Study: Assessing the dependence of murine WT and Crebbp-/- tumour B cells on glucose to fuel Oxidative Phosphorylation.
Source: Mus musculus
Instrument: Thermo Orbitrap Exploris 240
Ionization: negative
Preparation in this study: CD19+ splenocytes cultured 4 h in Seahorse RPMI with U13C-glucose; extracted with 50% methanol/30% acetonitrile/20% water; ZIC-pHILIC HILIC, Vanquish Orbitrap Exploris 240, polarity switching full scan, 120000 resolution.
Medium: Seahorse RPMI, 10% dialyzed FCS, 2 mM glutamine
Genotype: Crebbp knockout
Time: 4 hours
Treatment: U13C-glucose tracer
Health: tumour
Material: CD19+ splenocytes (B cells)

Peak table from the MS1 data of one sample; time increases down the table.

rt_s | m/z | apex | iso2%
983 | 78.959 | 7.7e4 | -
983 | 328.879 | 7.5e4 | -
985 | 262.907 | 1.3e5 | -
985 | 120.972 | 5.9e4 | -
985 | 234.945 | 5.7e4 | -
986 | 94.993 | 3.8e5 | -
986 | 180.958 | 8.8e4 | 16
986 | 158.944 | 5.5e4 | -
987 | 74.025 | 1.3e5 | -
988 | 246.930 | 6.4e4 | -
989 | 294.912 | 5.7e4 | -
990 | 96.970 | 4.2e5 | -
993 | 91.022 | 5.1e5 | -
993 | 194.952 | 1.1e5 | -
995 | 162.960 | 1.9e5 | -
996 | 74.025 | 1.1e5 | -
997 | 98.025 | 2.9e5 | -
997 | 165.058 | 7.5e4 | -
999 | 91.022 | 4.9e5 | -
999 | 73.030 | 3.9e5 | -
1004 | 354.878 | 5.0e4 | -
1004 | 140.966 | 4.1e4 | -
1007 | 90.971 | 3.7e5 | -
1011 | 117.929 | 9.1e4 | -
1011 | 272.883 | 3.6e4 | -
1013 | 165.058 | 6.9e4 | -
1014 | 74.025 | 1.2e5 | -
1014 | 258.891 | 4.1e4 | -
1017 | 192.920 | 5.5e4 | -
1020 | 162.960 | 1.6e5 | -
1021 | 73.030 | 3.9e5 | -
1027 | 73.030 | 3.9e5 | -
1027 | 162.960 | 1.3e5 | -
1030 | 74.025 | 1.2e5 | -
1031 | 94.993 | 4.1e5 | -
1034 | 156.943 | 1.6e5 | -
1035 | 165.058 | 6.5e4 | -
1037 | 117.929 | 1.2e5 | -
1037 | 114.934 | 5.4e4 | -
1037 | 118.918 | 4.0e4 | -
1039 | 74.025 | 1.2e5 | -
1045 | 73.030 | 3.9e5 | -
1045 | 254.919 | 1.2e5 | -
1045 | 162.960 | 1.2e5 | -
1046 | 90.971 | 4.0e5 | -
1047 | 195.906 | 2.0e5 | -
1047 | 117.929 | 1.0e5 | -
1047 | 232.925 | 6.9e4 | -
1053 | 169.098 | 4.4e5 | -
1055 | 91.022 | 5.0e5 | -
1057 | 73.030 | 3.9e5 | -
1060 | 74.025 | 1.2e5 | -
1061 | 90.971 | 3.9e5 | -
1062 | 91.022 | 4.8e5 | -
1062 | 165.058 | 7.0e4 | -
1067 | 96.960 | 3.7e4 | -
1073 | 162.960 | 9.9e4 | -
1074 | 73.030 | 3.8e5 | -
1077 | 250.948 | 1.8e5 | -
1079 | 169.098 | 4.8e5 | -
1080 | 91.022 | 5.1e5 | -
1080 | 117.929 | 6.3e4 | -
1080 | 123.946 | 4.9e4 | -
1085 | 165.058 | 6.7e4 | -
1086 | 94.993 | 4.1e5 | -
1088 | 172.970 | 1.2e5 | -
1088 | 123.946 | 4.4e4 | -
1089 | 191.020 | 1.5e5 | -
1091 | 162.960 | 8.6e4 | -
1092 | 90.971 | 4.1e5 | -
1095 | 162.960 | 9.1e4 | -
1096 | 165.058 | 6.0e4 | -
1097 | 74.025 | 1.3e5 | -
1098 | 154.960 | 5.3e4 | -
1099 | 94.993 | 3.8e5 | -
1101 | 102.056 | 1.2e5 | -
1101 | 168.961 | 5.0e4 | -
1105 | 94.993 | 3.9e5 | -
1107 | 169.098 | 5.2e5 | -
1111 | 90.971 | 4.1e5 | -
1115 | 256.890 | 4.1e4 | -
1117 | 169.098 | 5.3e5 | -
1117 | 94.993 | 3.9e5 | -
1117 | 580.258 | 9.0e4 | -
1118 | 266.038 | 5.1e4 | -
1120 | 117.929 | 4.9e4 | -
1126 | 80.965 | 7.2e5 | -
1126 | 169.098 | 5.7e5 | -
1136 | 114.952 | 3.6e4 | -
1139 | 164.939 | 3.7e4 | -
1140 | 74.994 | 1.1e5 | -
1141 | 90.971 | 4.3e5 | -
1141 | 83.025 | 6.9e4 | -
1142 | 268.071 | 5.4e4 | -
1142 | 188.954 | 3.8e4 | -
1143 | 92.035 | 7.1e4 | -
1143 | 240.022 | 6.9e4 | -
1144 | 105.038 | 5.0e4 | -
1146 | 162.960 | 1.4e5 | -
1148 | 371.966 | 5.4e4 | -
